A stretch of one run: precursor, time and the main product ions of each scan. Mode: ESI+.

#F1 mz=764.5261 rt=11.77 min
```
123.0407 | 1
137.0568 | 1
179.0711 | 1
181.0853 | 1
195.0989 | 1
197.0814 | 1
209.0780 | 1
223.0946 | 1
235.1310 | 1
237.1109 | 1
255.1211 | 1
329.1593 | 1
385.1847 | 1
403.1955 | 1
745.1782 | 1
761.3870 | 1
762.5054 | 1
764.5256 | 100
```

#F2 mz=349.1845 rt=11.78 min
```
123.0411 | 5
163.0750 | 3
179.0678 | 5
193.0867 | 4
221.1155 | 5
223.0957 | 3
233.1126 | 3
235.0928 | 3
235.1313 | 4
237.1092 | 3
291.1233 | 4
291.1553 | 8
291.2269 | 3
293.1361 | 7
347.1886 | 8
347.2174 | 6
347.2516 | 4
349.1833 | 100
```

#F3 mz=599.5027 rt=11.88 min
```
123.0422 | 14
137.0572 | 5
179.0676 | 6
181.0848 | 7
195.0999 | 6
197.0795 | 8
209.0783 | 7
237.1102 | 9
253.1034 | 5
255.1219 | 6
295.1520 | 5
303.2291 | 7
309.1653 | 5
319.2625 | 6
329.1591 | 8
597.3100 | 8
597.4021 | 4
599.5018 | 100
```

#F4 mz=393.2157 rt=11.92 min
```
123.0406 | 9
137.0584 | 5
163.0714 | 5
179.0680 | 6
193.0838 | 7
205.0825 | 7
209.0774 | 9
223.0923 | 7
235.1296 | 7
237.1079 | 6
251.1213 | 5
263.1590 | 5
277.1472 | 5
323.1446 | 6
333.2003 | 9
391.2026 | 19
391.2449 | 15
393.2109 | 100
```

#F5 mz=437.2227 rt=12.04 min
```
121.0615 | 41
123.0426 | 86
137.0579 | 30
177.0865 | 35
179.0704 | 39
181.0830 | 79
193.0833 | 98
195.1000 | 34
209.0776 | 100
223.0916 | 54
235.1295 | 47
237.1101 | 65
251.1264 | 37
253.1044 | 38
265.1049 | 37
277.1397 | 32
435.2231 | 63
435.2640 | 61
```

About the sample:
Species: Mus musculus
MS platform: maXis
Preparation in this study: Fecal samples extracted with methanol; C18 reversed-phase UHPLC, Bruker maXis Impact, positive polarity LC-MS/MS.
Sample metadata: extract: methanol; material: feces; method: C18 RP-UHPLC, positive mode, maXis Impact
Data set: SEED Mouse Fecal
Keywords: mouse, fecal, SEED
